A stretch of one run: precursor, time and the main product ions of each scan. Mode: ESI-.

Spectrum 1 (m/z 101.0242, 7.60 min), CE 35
(78.8648 100) (86.1021 93) (93.9824 91) (53.3212 86) (67.8395 86) (61.3893 83) (61.3216 79) (93.6227 79) (53.7130 78) (59.8894 76).

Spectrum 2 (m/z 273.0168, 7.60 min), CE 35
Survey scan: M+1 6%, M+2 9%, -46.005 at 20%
(169.0077 100) (61.9879 70) (128.9954 66) (150.0070 51) (227.8338 47) (149.9918 45) (142.0445 42) (105.0430 41) (106.0498 41) (126.0957 39).

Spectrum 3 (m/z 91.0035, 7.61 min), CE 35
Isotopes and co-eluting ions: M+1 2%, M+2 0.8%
(63.1445 100) (70.0900 83) (71.2133 79) (54.3559 78) (80.6863 77) (71.4062 70).

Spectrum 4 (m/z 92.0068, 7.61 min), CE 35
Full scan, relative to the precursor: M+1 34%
(88.0411 100) (50.4434 99) (61.9960 96) (52.0655 94).

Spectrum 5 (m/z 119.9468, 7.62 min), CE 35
(61.9881 100) (69.6698 6) (118.3230 6) (70.5282 6) (107.9619 6) (82.1965 6) (110.8702 6) (71.2449 5) (107.7562 5) (85.1237 5).

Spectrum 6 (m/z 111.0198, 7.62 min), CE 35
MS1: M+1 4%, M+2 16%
(111.0195 100) (91.0806 54) (79.9570 48) (66.0207 38).

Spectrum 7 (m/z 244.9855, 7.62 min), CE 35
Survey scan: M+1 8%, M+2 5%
(180.9891 100) (68.9953 20) (61.9878 10) (121.9352 6) (51.9153 5).

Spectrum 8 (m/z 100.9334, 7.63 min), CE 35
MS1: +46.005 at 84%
(51.6067 100) (50.1692 92) (54.0295 91) (58.7241 89) (66.9420 86) (52.5884 84) (53.3656 84) (77.4244 83) (57.0515 82) (61.3087 82).

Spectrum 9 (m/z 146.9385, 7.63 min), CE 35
(61.9881 100).

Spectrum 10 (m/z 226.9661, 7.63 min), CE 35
(130.9832 100) (92.9954 83) (142.9921 76) (162.9981 44) (102.9882 38) (158.9779 31) (150.0033 19) (116.9949 16) (149.9818 15) (150.0099 15).

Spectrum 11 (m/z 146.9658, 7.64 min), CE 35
(61.9881 100).

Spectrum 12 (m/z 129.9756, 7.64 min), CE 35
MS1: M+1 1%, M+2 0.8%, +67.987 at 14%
(61.9881 100).

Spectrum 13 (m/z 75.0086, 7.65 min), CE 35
(75.0083 100) (54.2819 29) (65.0425 24) (62.8070 22) (50.0312 22) (61.1491 21).

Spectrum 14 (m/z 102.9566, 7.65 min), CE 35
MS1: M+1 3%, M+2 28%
(69.5348 100) (98.8115 97) (70.1774 92) (51.8418 89) (81.9300 86) (67.1287 86) (56.4859 86).

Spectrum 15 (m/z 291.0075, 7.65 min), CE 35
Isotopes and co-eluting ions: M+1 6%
(186.9985 100) (166.9921 76) (116.9953 52) (207.0047 28) (61.9880 19) (57.9312 17) (119.1273 15) (63.0606 14) (91.0250 14) (52.9745 13).

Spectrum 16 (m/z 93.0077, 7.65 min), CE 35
(53.9982 100) (60.3227 85) (71.8192 79) (80.5251 76).

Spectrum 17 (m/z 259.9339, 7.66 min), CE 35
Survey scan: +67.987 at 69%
(61.9881 100) (87.9984 54) (191.9458 43) (89.0062 32) (154.9921 27) (123.8805 12) (52.0415 12).

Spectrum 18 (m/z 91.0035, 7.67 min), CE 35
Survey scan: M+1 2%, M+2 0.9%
(88.8326 100) (69.6462 92) (71.0395 91) (60.9982 90) (57.5161 88) (85.3827 85) (81.5727 80) (76.9407 80) (59.2505 78) (53.2153 76).

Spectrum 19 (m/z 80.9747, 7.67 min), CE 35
(73.1313 100) (70.5681 81).

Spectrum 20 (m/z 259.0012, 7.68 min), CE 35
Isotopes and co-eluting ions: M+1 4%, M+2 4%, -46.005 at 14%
(154.9922 100) (174.9986 82) (102.9486 79) (146.9382 65) (61.9879 35) (195.0050 21) (166.0067 12) (197.9715 12) (245.8894 12) (161.1836 12).

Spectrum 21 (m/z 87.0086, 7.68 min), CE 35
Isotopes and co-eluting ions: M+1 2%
(73.0809 100) (70.3883 88).

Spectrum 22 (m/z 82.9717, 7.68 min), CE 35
(70.1561 100) (54.3115 92) (51.7458 84) (75.0036 82) (54.7584 80) (56.2215 79) (63.7475 76).

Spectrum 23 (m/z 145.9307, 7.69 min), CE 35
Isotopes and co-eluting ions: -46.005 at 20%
(61.9881 100) (89.9776 22) (108.8545 21) (57.0327 17) (64.9485 17).

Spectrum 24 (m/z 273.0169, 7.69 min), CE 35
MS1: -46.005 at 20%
(169.0076 100) (61.9880 95) (142.9922 55) (61.0795 51) (225.9415 48) (92.9952 45) (128.1122 41) (82.9455 38).

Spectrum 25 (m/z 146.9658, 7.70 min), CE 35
(61.9881 100).

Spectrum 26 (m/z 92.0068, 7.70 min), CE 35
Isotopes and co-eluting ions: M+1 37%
(71.1936 100) (63.1217 96) (67.5555 94) (76.6831 92) (63.6043 90) (68.3269 90) (62.1521 88) (68.4805 85) (52.8093 84) (54.5669 84).

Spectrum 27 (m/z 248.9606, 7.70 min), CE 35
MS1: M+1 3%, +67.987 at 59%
(112.9853 100) (92.9195 7) (136.9090 7) (56.0154 5) (57.8926 4) (156.9492 4) (185.8518 4) (93.0936 4).

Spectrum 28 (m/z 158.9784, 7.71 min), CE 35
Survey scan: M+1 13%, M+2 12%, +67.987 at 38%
(102.9885 100) (130.9832 76) (68.9953 15) (86.9932 15) (73.0636 11) (89.9051 9).

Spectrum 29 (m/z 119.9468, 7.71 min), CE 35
(61.9881 100) (107.4096 7) (59.4809 6) (85.3108 5).

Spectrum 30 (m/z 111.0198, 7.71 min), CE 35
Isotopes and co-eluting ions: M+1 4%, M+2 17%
(111.0197 100) (73.4444 45) (58.1901 44) (53.9292 43) (103.4699 43) (70.1071 42) (54.6724 41).

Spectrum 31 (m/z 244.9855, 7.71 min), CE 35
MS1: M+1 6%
(180.9892 100) (61.9880 11) (68.9954 10) (136.0851 6) (51.9093 5).

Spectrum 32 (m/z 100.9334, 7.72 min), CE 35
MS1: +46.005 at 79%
(76.0704 100) (84.9659 86) (56.0867 82) (98.0972 78).

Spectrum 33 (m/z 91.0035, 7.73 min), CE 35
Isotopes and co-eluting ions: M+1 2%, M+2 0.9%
(60.8585 100) (65.8123 94) (63.4985 87) (65.7038 85) (63.8625 83) (72.3504 81) (83.5373 78).

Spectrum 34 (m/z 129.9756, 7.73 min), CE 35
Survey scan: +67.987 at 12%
(61.9881 100).

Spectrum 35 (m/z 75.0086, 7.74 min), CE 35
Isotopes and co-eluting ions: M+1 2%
(75.0085 100) (65.2480 19) (64.9534 18) (51.3255 18) (57.5864 17) (60.5539 16).

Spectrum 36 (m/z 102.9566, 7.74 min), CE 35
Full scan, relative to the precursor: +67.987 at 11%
(61.4831 100) (57.5487 91) (63.3218 88) (81.0677 88) (58.8019 83) (51.6027 83) (75.8925 81) (95.4033 74).

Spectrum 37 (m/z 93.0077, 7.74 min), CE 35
(72.5763 100) (61.5726 97) (58.9613 96) (56.5114 89) (53.1112 88) (62.7390 83) (59.7272 81) (74.1537 78) (59.0568 75).

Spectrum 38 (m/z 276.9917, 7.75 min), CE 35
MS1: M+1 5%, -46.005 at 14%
(192.9891 100) (61.9880 12) (84.9939 7) (178.1279 7) (51.9213 6) (63.0646 6) (53.0412 5) (98.9955 5) (102.8538 5).

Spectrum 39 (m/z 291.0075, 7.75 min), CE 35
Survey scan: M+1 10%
(186.9985 100) (166.9923 75) (116.9952 47) (207.0045 30) (61.9878 18) (88.0990 12) (178.8557 12) (197.0594 11) (51.9012 11).

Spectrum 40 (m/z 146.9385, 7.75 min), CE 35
(61.9881 100).

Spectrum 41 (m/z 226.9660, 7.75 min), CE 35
(130.9833 100) (142.9920 72) (92.9955 61) (158.9781 48) (162.9984 46) (102.9882 41) (149.9908 21) (145.9388 14) (51.8979 14) (58.9469 12).

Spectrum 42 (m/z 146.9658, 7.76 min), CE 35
(61.9881 100).

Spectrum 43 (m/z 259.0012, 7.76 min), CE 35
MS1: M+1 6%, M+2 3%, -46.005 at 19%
(154.9921 100) (174.9984 83) (102.9485 71) (146.9382 52) (61.9879 34) (191.9458 16) (58.9586 15) (221.8417 14) (146.9604 13) (225.1809 12).

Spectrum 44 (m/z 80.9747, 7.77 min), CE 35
(51.1591 100) (68.8684 98).

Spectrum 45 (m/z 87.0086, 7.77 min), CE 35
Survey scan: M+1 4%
(74.0687 100) (63.0339 99) (55.8535 97) (85.4525 97) (56.8798 96).

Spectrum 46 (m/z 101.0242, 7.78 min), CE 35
(57.3503 100) (64.8681 93) (71.3382 85) (72.6297 83) (55.5858 82) (56.3303 81) (55.9279 81) (56.2947 78) (88.2435 77) (51.5415 76).

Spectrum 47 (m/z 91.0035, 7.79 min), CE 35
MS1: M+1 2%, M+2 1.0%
(51.5973 100) (64.1139 97) (50.2195 96) (58.5554 93) (80.5112 93) (53.3579 92) (53.9232 91) (72.9519 89).

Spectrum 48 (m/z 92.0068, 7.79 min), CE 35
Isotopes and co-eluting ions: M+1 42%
(59.7821 100) (77.2127 96) (85.3638 93).

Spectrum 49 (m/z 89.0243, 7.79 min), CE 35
(89.0242 100) (80.1155 18) (53.5106 16) (59.3765 16) (61.0631 15) (58.2550 14) (58.7748 14) (74.5719 14).

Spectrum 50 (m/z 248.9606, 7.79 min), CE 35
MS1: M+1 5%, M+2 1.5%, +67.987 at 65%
(112.9853 100) (173.5542 7) (136.9095 7) (95.2769 5) (108.5589 4) (96.1896 4) (58.4283 4) (136.6651 4) (153.2628 4) (206.4025 4).

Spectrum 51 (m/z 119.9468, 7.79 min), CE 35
(61.9881 100) (75.8133 7) (53.5696 6) (78.4692 6) (106.5999 6) (112.4462 5) (109.0697 5) (71.5164 5) (97.8053 5).

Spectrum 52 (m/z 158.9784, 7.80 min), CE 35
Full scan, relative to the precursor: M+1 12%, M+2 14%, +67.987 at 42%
(102.9884 100) (130.9834 62) (68.9954 14) (86.9933 13) (116.8893 9) (78.0491 9).

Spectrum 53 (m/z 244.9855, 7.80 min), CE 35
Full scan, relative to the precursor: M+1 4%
(180.9891 100) (68.9953 15) (61.9880 11) (67.0491 5) (54.0229 5) (157.9720 5) (64.8904 5) (174.1828 5).

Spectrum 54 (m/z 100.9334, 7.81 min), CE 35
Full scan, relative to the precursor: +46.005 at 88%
(72.0519 100) (71.8154 91) (52.1807 90) (80.1861 89) (58.6847 82).

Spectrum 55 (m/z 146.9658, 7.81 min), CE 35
(61.9881 100).

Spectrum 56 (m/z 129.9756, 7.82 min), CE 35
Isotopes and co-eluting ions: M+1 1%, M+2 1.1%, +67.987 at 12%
(61.9881 100).

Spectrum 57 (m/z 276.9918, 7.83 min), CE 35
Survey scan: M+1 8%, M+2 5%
(192.9891 100) (61.9879 13) (268.0935 6) (153.8669 5) (58.9296 5) (131.0805 5) (54.0769 4).

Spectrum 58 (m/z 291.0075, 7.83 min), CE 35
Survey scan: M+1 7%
(186.9985 100) (166.9921 66) (207.0050 42) (116.9953 34) (61.9879 25) (182.9871 12) (118.8494 9) (171.9867 8).

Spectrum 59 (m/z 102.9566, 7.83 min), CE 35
(98.0456 100) (54.3489 100) (52.8768 99) (63.1388 98) (86.9874 97) (55.5653 89) (70.6570 88).

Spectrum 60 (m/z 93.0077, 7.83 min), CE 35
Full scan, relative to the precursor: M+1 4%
(52.0572 100) (69.0996 100) (81.0782 89) (89.9308 86).

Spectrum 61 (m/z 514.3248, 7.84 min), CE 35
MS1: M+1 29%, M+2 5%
(61.9881 100) (174.9559 32) (242.9433 11) (146.9605 5) (381.3724 3) (194.8990 3) (277.7724 3) (194.8863 3).

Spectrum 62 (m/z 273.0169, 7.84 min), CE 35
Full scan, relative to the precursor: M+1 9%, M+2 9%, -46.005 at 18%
(61.9879 100) (169.0077 93) (92.9952 63) (149.0015 56) (128.9955 47) (82.0052 41) (149.9770 38) (77.9927 34) (66.0371 33).

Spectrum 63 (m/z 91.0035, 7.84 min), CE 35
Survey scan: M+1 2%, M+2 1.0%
(56.6382 100) (54.0761 95) (66.2821 94) (61.5932 92) (65.3981 90) (84.3501 90).

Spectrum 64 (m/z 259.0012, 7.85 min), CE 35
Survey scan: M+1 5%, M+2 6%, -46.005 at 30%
(154.9922 100) (174.9984 69) (102.9485 67) (146.9382 43) (61.9879 27) (58.9585 17) (195.0049 16) (191.9455 12) (62.0752 9) (135.1333 9).

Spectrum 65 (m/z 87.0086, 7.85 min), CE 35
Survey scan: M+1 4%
(70.5156 100) (70.6904 99) (57.9133 96).

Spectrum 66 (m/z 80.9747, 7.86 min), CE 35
(70.2079 100) (53.9972 95) (70.0354 92) (51.8595 91) (62.0607 83).

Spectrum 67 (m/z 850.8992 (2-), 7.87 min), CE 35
(850.8995 100) (173.5441 74) (61.9879 71) (693.2622 57) (302.0487 54) (64.5830 51) (602.1741 50) (210.1227 50) (183.4008 49) (378.1382 49).

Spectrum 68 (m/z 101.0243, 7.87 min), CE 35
(89.3427 100) (65.3101 87) (64.1286 82) (89.1273 81) (97.0725 78) (92.1413 77) (52.4295 75).

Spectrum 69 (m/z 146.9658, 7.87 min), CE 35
(61.9881 100).

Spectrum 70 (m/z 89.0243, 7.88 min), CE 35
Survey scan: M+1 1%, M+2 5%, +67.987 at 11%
(89.0242 100) (68.0624 15) (78.9394 15) (53.9385 14).

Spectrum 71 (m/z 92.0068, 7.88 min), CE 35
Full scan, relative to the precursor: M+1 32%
(60.7733 100) (61.6781 96) (58.9919 95) (75.5572 90) (73.3706 90).

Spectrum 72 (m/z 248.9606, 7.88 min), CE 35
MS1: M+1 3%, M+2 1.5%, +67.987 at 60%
(112.9853 100) (92.9196 8) (70.0127 4) (115.0605 4) (61.9880 4) (70.9828 4) (204.8547 4) (150.1651 4) (80.0267 4) (123.8804 4).

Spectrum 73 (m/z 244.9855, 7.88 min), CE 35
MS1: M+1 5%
(180.9891 100) (68.9954 9) (61.9880 7) (149.8670 4) (130.9922 4) (99.9502 4) (99.1093 4) (156.1148 4) (133.8748 4).

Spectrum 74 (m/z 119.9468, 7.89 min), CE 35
(61.9881 100) (87.9846 5) (64.7005 5) (78.3589 5) (61.8001 5) (61.8732 4) (61.0310 4) (51.8912 4) (66.1825 4).

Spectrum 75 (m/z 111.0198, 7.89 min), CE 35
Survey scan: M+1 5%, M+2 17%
(111.0196 100) (63.6994 57) (85.2376 56) (77.2571 52) (104.9460 52) (96.3226 51) (100.2184 49).

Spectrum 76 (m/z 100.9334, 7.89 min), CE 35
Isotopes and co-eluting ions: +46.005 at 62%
(62.9159 100) (75.0550 91) (50.7325 84) (58.1851 84).

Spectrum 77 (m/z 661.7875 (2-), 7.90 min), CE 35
(652.7827 100) (653.2809 90) (166.0628 77) (61.9879 72) (704.9318 72) (661.7824 69) (265.8711 69) (110.0334 65) (51.8946 64) (504.6037 64).

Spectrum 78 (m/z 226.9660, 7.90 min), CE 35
(130.9834 100) (142.9923 80) (92.9954 79) (162.9983 55) (158.9781 54) (102.9882 37) (110.0005 14) (107.0643 13) (95.9735 13) (53.9949 13).

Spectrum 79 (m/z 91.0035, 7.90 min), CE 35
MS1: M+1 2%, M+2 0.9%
(66.1857 100) (67.0612 100) (51.7926 97) (62.5946 92) (64.1364 91) (78.7482 89) (53.7824 87) (62.0670 78).

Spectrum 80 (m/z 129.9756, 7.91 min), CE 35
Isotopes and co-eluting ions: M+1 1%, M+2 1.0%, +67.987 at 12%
(61.9881 100).

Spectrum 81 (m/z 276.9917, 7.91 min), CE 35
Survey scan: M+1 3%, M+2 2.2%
(192.9891 100) (61.9879 9) (212.9953 5) (203.1265 5) (181.8319 4) (155.0029 4) (113.0532 4) (98.8651 3).

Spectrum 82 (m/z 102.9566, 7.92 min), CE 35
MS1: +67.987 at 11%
(83.4500 100) (93.4320 97) (94.8768 92) (86.2386 90) (89.7556 86) (53.6107 84).

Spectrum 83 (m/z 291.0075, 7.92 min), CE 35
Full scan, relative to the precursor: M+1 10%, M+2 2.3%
(186.9985 100) (166.9923 78) (207.0048 34) (116.9953 34) (61.9879 12) (92.9954 10) (50.0592 9) (117.9148 8) (187.1248 8) (220.0811 7).

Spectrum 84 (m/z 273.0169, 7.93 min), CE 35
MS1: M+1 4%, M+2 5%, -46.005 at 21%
(169.0077 100) (61.9880 60) (150.0101 42) (149.9893 40) (150.0036 34) (142.9920 33) (179.8658 32) (146.9657 27) (66.9962 26) (108.0728 25).

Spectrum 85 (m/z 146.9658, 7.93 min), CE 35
(61.9881 100).

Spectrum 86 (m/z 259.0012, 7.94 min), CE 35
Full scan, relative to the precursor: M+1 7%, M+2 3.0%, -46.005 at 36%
(102.9484 100) (154.9922 92) (174.9986 68) (146.9381 52) (61.9879 37) (58.9585 24) (191.9462 21) (195.0048 13) (211.2304 12) (60.9119 11).

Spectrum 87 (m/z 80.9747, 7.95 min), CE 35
(58.6942 100) (54.6658 94) (62.6625 93) (65.8122 91) (56.6907 89) (63.5450 88) (67.3579 85) (78.7385 84) (71.3404 84).

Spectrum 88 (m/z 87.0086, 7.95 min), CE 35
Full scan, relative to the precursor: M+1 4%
(87.0082 100) (59.2954 83) (56.2817 73) (54.2575 68).

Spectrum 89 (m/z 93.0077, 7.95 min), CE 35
(69.7018 100) (85.6217 96) (57.1760 96) (75.5663 95) (83.5874 95) (63.8949 87).

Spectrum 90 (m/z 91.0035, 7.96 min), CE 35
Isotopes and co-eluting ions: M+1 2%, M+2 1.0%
(56.5693 100) (86.4249 73) (79.8318 73) (68.5261 72) (73.3421 72) (56.7614 70).

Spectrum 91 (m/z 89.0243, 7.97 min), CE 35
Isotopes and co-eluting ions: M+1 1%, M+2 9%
(89.0241 100) (66.1293 19) (63.4839 16) (59.8197 14) (55.4039 13).

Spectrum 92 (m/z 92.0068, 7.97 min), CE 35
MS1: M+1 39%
(84.5488 100) (74.4114 88) (71.0172 81).

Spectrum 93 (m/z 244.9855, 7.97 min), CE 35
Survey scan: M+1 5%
(180.9891 100) (68.9953 10) (61.9879 7) (194.9474 7) (98.9017 6) (221.2135 6) (88.8647 5) (70.0269 5).

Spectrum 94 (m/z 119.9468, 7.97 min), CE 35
(61.9881 100) (64.9564 6) (107.9252 5) (110.1350 5) (72.0730 5) (113.8491 5).

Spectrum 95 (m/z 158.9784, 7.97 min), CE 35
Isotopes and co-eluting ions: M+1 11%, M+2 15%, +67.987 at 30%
(102.9884 100) (130.9832 66) (68.9953 22) (126.8820 8) (86.9931 8) (87.9268 8) (54.9978 8).

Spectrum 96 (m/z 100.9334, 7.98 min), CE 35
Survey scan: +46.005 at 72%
(51.8953 100) (73.8289 98) (69.2339 96) (91.4205 95) (59.4795 93) (83.1536 89) (55.8366 87) (89.5749 82).

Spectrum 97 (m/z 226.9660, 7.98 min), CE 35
(130.9833 100) (142.9924 65) (92.9955 58) (162.9983 38) (158.9779 32) (102.9882 32) (174.8812 13) (108.0667 11) (52.9090 10) (133.0070 10).

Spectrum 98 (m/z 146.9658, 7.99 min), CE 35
(61.9881 100).

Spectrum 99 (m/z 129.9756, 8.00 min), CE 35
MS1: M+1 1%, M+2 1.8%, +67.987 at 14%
(61.9881 100).

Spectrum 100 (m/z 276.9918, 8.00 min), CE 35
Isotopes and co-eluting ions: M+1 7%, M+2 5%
(192.9891 100) (61.9878 10) (187.8811 4) (254.2655 3).

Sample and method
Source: Vibrio cholerae
Instrument: Thermo Fusion Orbitrap
Study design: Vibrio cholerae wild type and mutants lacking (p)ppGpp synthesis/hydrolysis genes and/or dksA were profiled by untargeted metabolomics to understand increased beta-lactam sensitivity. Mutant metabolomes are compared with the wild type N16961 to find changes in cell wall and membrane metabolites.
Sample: strain: N16961 background; method: rp neg; material: bacterial cells; factor: mutanat; sample source: Bacterial origin
Data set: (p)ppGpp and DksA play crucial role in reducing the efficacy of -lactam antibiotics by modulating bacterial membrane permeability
